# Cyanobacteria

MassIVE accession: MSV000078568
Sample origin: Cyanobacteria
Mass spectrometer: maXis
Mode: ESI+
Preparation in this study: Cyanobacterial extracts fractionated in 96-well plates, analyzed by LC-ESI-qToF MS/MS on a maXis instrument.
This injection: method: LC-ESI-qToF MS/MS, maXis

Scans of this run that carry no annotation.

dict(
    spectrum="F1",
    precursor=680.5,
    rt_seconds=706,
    mass=[238.5,307.1,310.2,363.2,383.1,436.3,439.2,440.2,441.2,441.3,441.4,479.2,495.3,496.3,521.2,551.3,552.3,581.3,607.4,608.4,609.4,613.3,616.4,624.5,631.8,662.7,662.9,663.5,664.5,665.5,677.4,677.5,677.8,678.4,678.5,680.5],
    abundance=[39,50,42,52,64,39,219,86,42,40,52,39,999,321,41,448,172,39,194,66,149,68,45,41,52,39,39,837,834,81,46,42,47,42,61,74]
)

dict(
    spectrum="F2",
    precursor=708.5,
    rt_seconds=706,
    mass=[439.3,440.3,495.4,496.4,497.4,551.5,552.5,607.5,608.5,663.6,664.6,665.6,708.7],
    abundance=[94,34,431,143,35,229,86,102,42,831,347,72,999]
)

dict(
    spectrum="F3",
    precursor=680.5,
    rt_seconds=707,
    mass=[133.1,242.2,243.2,307.2,309.0,383.2,403.8,419.3,439.3,440.3,495.4,495.4,495.6,496.4,497.4,498.4,551.5,552.5,553.5,607.5,608.5,611.5,613.5,636.1,663.0,663.6,664.2,664.4,664.5,664.6,665.6,666.6,677.6,677.7,678.6,680.6],
    abundance=[38,36,36,45,44,141,44,37,299,115,992,59,47,452,106,39,444,165,69,132,91,36,45,45,38,999,42,42,43,579,80,67,44,47,73,66]
)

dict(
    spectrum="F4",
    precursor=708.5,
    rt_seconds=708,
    mass=[439.4,495.5,496.5,551.6,552.6,607.7,608.7,663.8,664.8,665.8,708.9],
    abundance=[76,373,91,234,80,91,36,846,288,80,999]
)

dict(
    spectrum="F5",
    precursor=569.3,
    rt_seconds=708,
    mass=[111.2,159.0,160.0,203.6,227.1,228.1,254.4,266.1,266.3,280.3,282.4,283.4,295.1,344.5,363.1,364.1,365.1,381.4,393.4,416.6,431.1,432.1,442.3,467.7,485.5,502.5,504.8,535.1,566.6,566.9,567.5,567.6,567.7,569.6],
    abundance=[75,357,73,115,466,71,81,127,77,71,71,77,141,81,186,135,59,77,75,87,246,73,93,87,83,71,69,75,73,55,61,101,69,999]
)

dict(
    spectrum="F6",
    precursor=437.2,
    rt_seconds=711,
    mass=[127.1,163.0,191.1,218.2,227.0,229.1,251.1,256.1,273.2,287.2,301.0,320.9,322.9,331.3,363.0,369.3,371.3,373.1,377.3,377.6,383.2,389.0,396.5,399.2,409.9,411.3,417.4,434.4,434.8,435.0,435.3,435.3,435.4,435.5,437.3,437.5],
    abundance=[14,18,15,17,14,15,20,15,15,15,19,14,17,14,21,21,19,17,19,14,20,25,16,14,20,15,18,38,14,16,17,21,25,15,999,21]
)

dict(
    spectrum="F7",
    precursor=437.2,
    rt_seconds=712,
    mass=[167.0,227.0,242.3,252.9,261.9,269.1,270.0,284.8,294.2,299.1,305.2,320.9,321.9,336.7,366.0,367.1,378.0,382.5,396.0,406.2,418.1,434.3,434.4,435.2,435.3,437.1,437.2,437.4],
    abundance=[17,16,28,17,17,22,22,20,17,17,17,24,19,16,16,18,21,26,23,27,20,17,15,35,16,18,999,20]
)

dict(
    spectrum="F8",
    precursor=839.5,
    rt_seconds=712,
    mass=[156.9,173.1,174.1,227.0,271.0,285.2,289.0,294.9,315.2,362.9,396.4,430.9,561.3,566.9,581.2,583.3,584.3,613.5,613.7,634.9,637.4,684.0,702.9,771.5,771.5,775.5,820.7,835.5,837.5,837.5,837.6,839.5,839.6,839.7,839.7,839.8],
    abundance=[90,999,168,826,83,131,90,130,85,236,100,241,106,166,158,121,118,135,83,126,110,108,351,241,111,125,86,181,909,93,90,607,146,86,83,86]
)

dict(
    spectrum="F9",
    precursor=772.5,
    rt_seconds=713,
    mass=[92.0,108.1,109.1,111.1,136.1,159.0,163.2,198.0,200.1,218.9,227.0,266.0,268.0,362.9,373.3,415.9,430.9,441.8,497.3,498.9,566.9,567.9,634.8,637.4,702.4,715.9,741.9,768.8,769.4,769.5,769.5,769.9,770.5,772.5,772.6,772.8],
    abundance=[137,394,134,175,123,237,131,146,158,134,999,196,126,137,164,126,394,126,140,438,301,123,137,240,140,126,126,149,167,225,164,123,222,848,164,269]
)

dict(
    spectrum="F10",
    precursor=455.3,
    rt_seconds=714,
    mass=[115.1,128.1,159.0,184.9,187.1,239.3,258.1,274.6,275.9,299.1,300.3,318.7,321.3,331.1,385.2,385.3,385.7,389.2,408.3,412.3,413.3,414.3,415.2,419.3,419.8,424.3,441.3,452.5,452.6,453.2,453.2,453.3,453.3,453.5,453.8,455.3],
    abundance=[134,91,82,80,80,95,88,97,82,106,110,99,86,80,80,108,84,82,108,99,233,155,93,110,104,112,84,490,86,114,155,196,97,296,93,999]
)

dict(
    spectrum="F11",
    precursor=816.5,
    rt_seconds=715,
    mass=[135.0,150.1,159.0,164.2,201.0,216.1,226.9,244.2,266.0,329.0,331.0,353.3,362.9,407.3,486.9,498.9,557.2,583.2,584.3,585.2,586.3,677.4,679.5,685.4,686.4,761.4,811.1,812.5,813.5,813.7,814.5,814.5,814.6,814.7,816.4,816.5],
    abundance=[69,66,103,68,68,85,82,77,130,70,93,111,68,80,73,73,106,245,80,154,76,73,83,94,69,69,75,999,978,82,671,128,92,86,138,514]
)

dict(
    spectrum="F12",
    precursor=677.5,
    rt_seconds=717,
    mass=[173.1,199.0,201.0,221.1,234.1,257.1,266.0,271.0,339.1,362.9,394.2,409.3,423.9,435.3,542.9,551.3,575.3,590.5,591.5,592.3,610.9,613.3,617.8,637.4,663.5,663.9,671.4,673.9,674.4,674.6,675.4,675.5,675.6,677.4,677.5,677.6],
    abundance=[138,93,117,87,103,166,111,103,85,87,95,107,129,170,87,87,97,133,174,95,83,206,83,135,140,85,103,87,111,121,148,301,93,105,999,93]
)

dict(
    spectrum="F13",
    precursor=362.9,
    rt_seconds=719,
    mass=[47.3,63.0,67.1,99.2,110.9,147.3,156.9,159.0,162.8,227.0,227.0,228.0,294.2,305.2,306.2,307.2,317.1,360.2,361.1,361.1,361.2,362.7,363.2,363.3],
    abundance=[66,59,63,47,46,70,69,365,55,999,49,40,57,49,54,65,55,82,103,191,88,55,300,40]
)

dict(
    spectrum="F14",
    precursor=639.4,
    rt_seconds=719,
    mass=[71.3,122.1,156.1,159.0,168.9,171.1,184.1,199.1,227.0,259.1,271.2,304.2,316.3,343.1,356.2,364.9,379.2,381.2,431.9,445.0,446.2,462.0,553.3,555.3,569.3,569.4,570.3,579.5,635.5,636.4,636.6,637.4,637.7,637.9,639.4,639.6],
    abundance=[71,109,62,115,134,70,57,64,54,55,68,53,57,75,70,57,107,53,54,67,60,60,58,57,149,55,136,61,62,71,65,207,94,61,999,67]
)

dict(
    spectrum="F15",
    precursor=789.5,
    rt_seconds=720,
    mass=[68.4,125.1,135.1,159.0,214.9,227.0,313.3,325.2,326.2,334.3,336.3,341.1,353.3,362.9,461.3,476.0,488.9,534.9,551.3,552.9,563.5,564.5,579.3,618.4,647.4,651.4,708.6,727.5,770.6,786.5,786.5,787.5,787.5,787.7,789.5,789.7],
    abundance=[115,120,94,104,101,196,110,306,152,104,136,113,97,113,94,106,129,97,140,101,677,267,145,108,99,152,101,113,97,106,97,170,140,207,999,110]
)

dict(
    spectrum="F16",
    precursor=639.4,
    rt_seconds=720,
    mass=[107.1,127.0,161.0,172.1,183.0,229.2,254.3,302.2,304.0,304.2,362.9,379.2,400.7,420.9,434.9,464.5,479.3,513.3,533.4,553.3,553.8,569.3,575.4,587.5,592.3,606.4,618.4,622.3,627.4,636.4,636.7,636.9,637.4,639.0,639.4,639.5],
    abundance=[71,74,65,74,69,58,77,71,60,63,85,60,65,82,68,85,69,60,61,76,61,113,71,66,66,80,61,61,61,69,60,82,323,60,999,95]
)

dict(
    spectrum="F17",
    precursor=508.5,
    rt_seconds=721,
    mass=[123.1,126.0,159.0,159.1,184.1,199.2,227.0,243.1,256.2,256.3,257.3,284.3,358.3,371.2,421.2,433.2,437.2,438.2,439.2,459.2,469.4,475.3,475.8,502.0,505.2,505.3,505.4,505.5,506.3,506.5,506.7,508.2,508.3,508.5,508.5,508.8],
    abundance=[110,83,77,79,114,83,173,81,89,144,79,197,85,102,85,79,248,83,138,93,93,95,91,102,154,130,100,110,112,152,85,118,258,79,999,79]
)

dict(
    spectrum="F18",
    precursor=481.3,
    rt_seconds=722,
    mass=[127.1,134.1,178.1,185.1,188.1,202.6,227.0,254.3,256.3,302.3,342.2,378.4,382.3,395.2,399.6,413.2,414.2,434.2,437.5,441.3,442.3,443.3,478.3,478.5,479.2,479.3,481.3,481.4,481.5],
    abundance=[36,49,45,45,47,41,51,39,47,46,47,38,40,49,53,38,59,38,51,144,32,46,37,41,73,33,999,33,40]
)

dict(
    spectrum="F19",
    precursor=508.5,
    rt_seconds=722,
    mass=[155.1,180.8,199.1,201.0,217.1,218.1,256.3,257.3,260.1,262.1,266.0,284.3,340.2,340.8,381.2,382.5,399.2,437.2,439.2,441.3,441.3,453.1,454.5,484.4,489.3,498.2,505.5,506.2,506.3,506.5,506.6,506.7,508.2,508.3,508.5,508.5],
    abundance=[38,45,40,37,41,36,97,34,37,36,42,66,51,38,47,37,44,39,36,36,41,39,35,37,37,54,44,36,38,41,46,38,40,125,38,999]
)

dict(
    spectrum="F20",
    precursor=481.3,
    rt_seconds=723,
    mass=[135.0,173.1,188.1,207.0,209.0,209.3,211.2,245.1,268.3,283.2,311.2,311.2,312.9,329.1,345.2,356.4,393.1,395.1,411.7,414.3,427.5,441.3,441.4,442.3,465.4,478.2,478.5,479.2,479.3,479.4,481.3,481.3,481.5],
    abundance=[49,38,48,49,37,49,44,43,44,37,41,46,43,58,44,44,35,38,98,40,47,110,44,44,38,57,50,45,84,41,999,42,40]
)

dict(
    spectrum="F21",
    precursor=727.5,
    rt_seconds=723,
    mass=[168.0,201.0,207.1,213.1,298.9,331.2,345.9,350.2,361.1,388.8,437.3,444.2,481.3,486.9,502.7,518.6,587.4,594.4,657.4,672.5,685.4,686.4,687.4,710.6,713.5,723.5,723.7,724.5,725.4,725.5,725.5,727.1,727.5,727.6,727.7,727.8],
    abundance=[42,39,35,48,47,36,38,37,42,35,43,39,35,51,44,37,40,39,59,45,232,208,136,39,42,42,48,81,42,93,56,42,999,59,47,41]
)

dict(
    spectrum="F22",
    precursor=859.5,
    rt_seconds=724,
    mass=[133.1,159.0,160.6,193.1,197.0,223.0,227.0,237.1,266.0,295.9,329.2,351.3,374.2,405.0,408.3,430.9,470.0,492.3,494.6,495.6,637.5,688.4,690.4,728.4,787.5,794.5,811.5,812.7,823.4,856.7,856.8,857.5,857.7,857.9,859.5,859.5],
    abundance=[92,105,121,126,92,105,361,110,94,90,90,112,90,92,92,254,97,97,99,92,135,97,97,97,110,97,175,99,97,108,92,200,121,101,146,999]
)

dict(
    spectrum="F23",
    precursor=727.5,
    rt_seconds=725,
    mass=[125.1,149.0,160.0,216.1,227.0,294.9,297.2,300.1,311.3,320.9,354.9,387.9,516.4,589.9,627.3,638.3,654.4,657.4,661.2,664.5,681.5,685.4,685.6,686.4,687.4,689.7,723.5,724.0,724.4,724.6,725.4,725.6,727.4,727.5,727.6,727.8],
    abundance=[64,38,43,43,43,39,48,45,49,70,49,50,44,46,43,44,43,87,39,107,50,264,45,148,108,49,41,63,50,79,101,42,53,999,64,39]
)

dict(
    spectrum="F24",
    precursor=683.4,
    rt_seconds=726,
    mass=[133.1,139.1,159.0,161.1,171.1,227.0,263.1,264.3,302.0,327.1,343.2,345.1,355.3,375.2,409.5,419.2,482.3,495.3,496.3,552.3,562.5,572.5,597.0,613.3,618.4,618.6,619.4,623.8,651.5,662.0,663.5,664.4,666.4,681.4,681.4,683.4],
    abundance=[45,55,56,56,56,54,42,42,51,61,51,53,45,49,45,54,55,53,45,50,43,43,50,150,67,46,46,50,45,45,90,79,53,72,77,999]
)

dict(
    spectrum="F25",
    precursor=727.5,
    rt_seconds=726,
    mass=[163.1,197.2,230.1,248.2,271.2,278.3,295.2,464.2,473.4,486.1,494.6,549.5,555.8,589.5,595.4,657.4,661.0,661.5,662.4,662.5,681.2,685.4,685.6,686.4,687.4,687.5,706.6,723.6,724.6,724.7,725.4,725.5,725.6,725.7,727.5,727.7],
    abundance=[49,46,51,63,66,52,42,45,43,59,47,51,55,52,52,78,54,42,83,45,53,494,48,159,84,52,45,46,49,36,47,87,39,63,999,40]
)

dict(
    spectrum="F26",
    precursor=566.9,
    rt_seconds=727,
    mass=[99.0,137.2,159.0,177.1,191.9,197.2,227.0,228.9,254.3,255.1,256.3,257.3,271.2,285.3,294.9,309.2,316.2,328.1,329.2,329.4,362.9,364.9,392.9,430.9,431.9,478.5,499.2,520.5,522.6,523.6,529.3,563.5,563.9,564.6,565.4,566.6],
    abundance=[203,158,379,155,131,165,644,176,176,145,148,138,207,165,158,186,141,165,152,152,999,131,134,372,262,131,172,131,620,190,155,138,224,331,214,382]
)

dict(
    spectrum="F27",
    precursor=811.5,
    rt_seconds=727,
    mass=[150.1,211.0,227.0,227.0,244.0,249.0,253.0,266.0,271.0,273.2,273.2,301.1,305.2,329.0,396.4,401.9,463.3,469.9,498.9,522.6,537.9,555.2,556.2,557.2,558.2,561.3,583.3,584.3,585.3,586.2,674.6,809.4,809.5,809.6,811.5,811.7],
    abundance=[8,7,17,7,6,7,7,9,22,7,7,7,6,28,7,12,6,8,7,8,12,88,20,7,10,9,81,33,15,7,8,7,6,12,999,6]
)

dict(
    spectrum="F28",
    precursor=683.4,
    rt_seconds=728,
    mass=[133.1,171.1,173.1,186.1,227.0,257.1,315.2,326.3,346.9,362.9,427.2,434.3,439.2,492.6,495.3,515.9,526.3,531.5,547.3,560.2,573.9,590.9,613.3,614.3,615.3,641.7,663.4,668.7,679.5,679.5,681.0,681.4,681.6,681.9,683.3,683.4],
    abundance=[39,47,32,44,39,31,39,48,37,39,32,34,35,48,52,32,37,31,33,32,35,33,118,29,39,37,33,37,39,39,53,40,41,52,33,999]
)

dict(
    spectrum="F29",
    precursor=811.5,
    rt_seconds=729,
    mass=[149.0,150.1,159.0,217.1,227.0,271.0,273.2,282.3,329.0,351.3,362.9,391.3,398.3,430.9,469.9,501.2,502.7,507.2,527.3,533.4,555.2,556.2,557.2,583.3,584.3,585.3,664.0,674.9,711.8,744.7,809.4,809.6,809.7,809.8,811.5,811.7],
    abundance=[9,13,13,9,26,9,8,8,14,9,12,8,9,8,12,9,8,9,10,8,118,34,10,150,36,18,8,9,9,12,13,15,8,13,999,9]
)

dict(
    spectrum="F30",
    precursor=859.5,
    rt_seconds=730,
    mass=[159.0,164.9,200.9,227.0,231.1,242.9,260.1,279.2,285.2,306.1,314.9,317.2,323.1,336.2,337.1,339.3,366.2,377.2,409.2,420.9,441.3,453.0,455.3,583.3,591.3,606.2,624.9,625.5,714.8,811.5,835.5,856.4,856.6,857.5,859.5,859.6],
    abundance=[120,122,95,179,116,95,84,86,95,97,97,93,103,103,88,124,82,103,88,93,130,84,95,105,86,105,93,84,97,88,86,84,90,86,999,118]
)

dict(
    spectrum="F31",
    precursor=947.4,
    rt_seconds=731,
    mass=[227.0,232.9,243.9,266.0,311.1,336.9,441.3,442.3,555.2,562.9,570.9,583.3,584.3,595.2,605.9,621.2,624.3,639.1,709.3,712.4,741.9,811.5,812.5,812.9,813.5,814.5,833.7,879.4,880.8,881.6,901.4,902.4,910.7,945.8,947.4,947.6],
    abundance=[147,85,81,173,92,92,268,81,134,89,98,109,140,126,89,79,81,79,81,96,128,999,469,85,173,126,98,270,102,100,115,89,85,100,266,196]
)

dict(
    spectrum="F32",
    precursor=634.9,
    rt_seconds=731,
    mass=[122.1,123.1,125.9,130.2,144.3,159.0,183.0,205.1,219.1,227.0,228.0,256.3,271.1,294.9,308.2,325.1,338.2,362.9,363.9,384.2,395.2,406.2,430.9,431.9,438.2,477.3,498.9,506.1,565.4,569.3,570.3,591.3,609.4,632.4,632.4,632.5],
    abundance=[161,173,182,178,182,772,165,173,219,636,289,182,190,248,198,178,161,999,223,223,165,182,809,198,186,219,417,169,169,834,178,202,165,248,367,330]
)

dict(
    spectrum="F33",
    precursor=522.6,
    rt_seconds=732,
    mass=[53.8,144.1,156.0,200.2,202.5,209.0,228.2,240.3,252.9,270.3,285.3,298.3,298.3,301.2,313.3,317.9,318.0,439.2,445.5,455.3,456.4,465.5,475.2,479.3,485.8,486.8,503.3,518.4,519.3,520.5,520.6,522.2,522.3,522.4,522.5,522.6],
    abundance=[44,25,26,23,26,26,26,24,23,44,31,23,26,27,27,23,24,23,27,34,24,26,26,23,30,30,28,25,26,35,47,49,23,33,23,999]
)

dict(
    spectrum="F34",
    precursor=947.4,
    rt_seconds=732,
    mass=[226.9,232.9,266.0,294.9,336.9,343.6,345.0,401.9,441.2,441.3,442.3,522.6,524.8,534.3,534.3,555.2,558.2,583.2,619.3,664.5,679.5,809.9,811.5,812.5,813.5,840.6,879.4,880.4,901.4,912.7,943.6,944.8,945.8,945.9,947.4,947.6],
    abundance=[230,99,89,89,89,89,113,101,89,243,99,89,87,91,103,180,101,140,99,101,99,138,999,384,235,103,338,133,172,89,133,133,142,135,360,249]
)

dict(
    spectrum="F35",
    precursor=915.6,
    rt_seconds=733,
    mass=[159.0,226.9,230.9,242.9,255.2,266.0,362.9,365.2,414.4,437.2,477.2,494.6,530.8,567.0,577.2,580.3,634.5,634.9,644.4,659.4,660.2,661.4,666.8,686.5,708.9,781.6,787.5,834.5,853.5,856.8,894.4,899.9,902.6,913.7,915.6,915.8],
    abundance=[102,81,58,63,63,76,108,70,67,84,69,142,66,60,73,66,63,58,58,110,72,78,60,61,61,60,69,60,61,69,60,64,60,121,999,60]
)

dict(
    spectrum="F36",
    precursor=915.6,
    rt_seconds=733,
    mass=[159.0,172.1,173.1,227.0,253.2,257.1,282.9,324.9,346.0,369.0,379.9,393.2,407.3,410.4,477.2,502.4,508.6,583.2,599.4,623.3,633.4,659.4,660.4,702.9,745.5,750.9,753.6,801.7,811.5,828.9,873.4,880.6,911.6,912.8,913.8,915.6],
    abundance=[94,72,66,171,81,71,69,67,84,71,67,76,91,115,71,72,67,109,89,71,77,225,160,69,69,71,100,67,153,69,69,95,94,109,71,999]
)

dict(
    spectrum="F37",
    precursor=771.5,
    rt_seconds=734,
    mass=[52.2,108.1,122.1,130.0,155.1,159.0,195.0,195.1,227.0,302.2,325.2,327.0,332.2,362.0,362.9,395.2,429.2,430.9,434.4,437.2,463.2,469.9,498.9,499.4,507.3,595.9,634.9,701.4,706.6,722.4,722.5,767.4,768.9,769.6,769.8,771.5],
    abundance=[97,83,89,115,97,83,109,91,699,83,81,121,87,95,137,115,91,139,119,87,91,83,238,85,85,81,131,87,91,91,83,91,125,145,145,999]
)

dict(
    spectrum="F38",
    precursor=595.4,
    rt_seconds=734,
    mass=[113.1,118.0,119.1,121.0,153.1,159.0,171.1,207.0,227.0,228.2,243.1,252.9,253.9,254.3,266.0,282.3,294.9,363.0,365.2,397.2,406.4,456.8,492.6,494.6,503.0,506.6,525.3,526.3,551.6,553.8,555.2,571.7,592.7,593.2,593.4,595.4],
    abundance=[53,59,49,51,53,52,43,43,87,46,51,53,55,55,45,98,58,74,56,58,49,56,62,49,53,45,61,58,80,43,45,55,48,68,126,999]
)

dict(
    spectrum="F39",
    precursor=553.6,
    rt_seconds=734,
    mass=[254.3,256.3,284.3,303.1,324.3,361.1,465.3,465.5,508.5,509.5,510.5,511.6,550.6,551.3,551.4,551.6,553.3,553.4],
    abundance=[43,51,42,48,31,32,52,40,999,356,109,40,82,32,307,43,52,60]
)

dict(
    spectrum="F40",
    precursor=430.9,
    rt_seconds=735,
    mass=[149.0,159.0,227.0,294.9,331.2,415.3,429.2,429.3,429.3,429.4,431.3],
    abundance=[32,175,999,35,31,40,54,44,197,41,40]
)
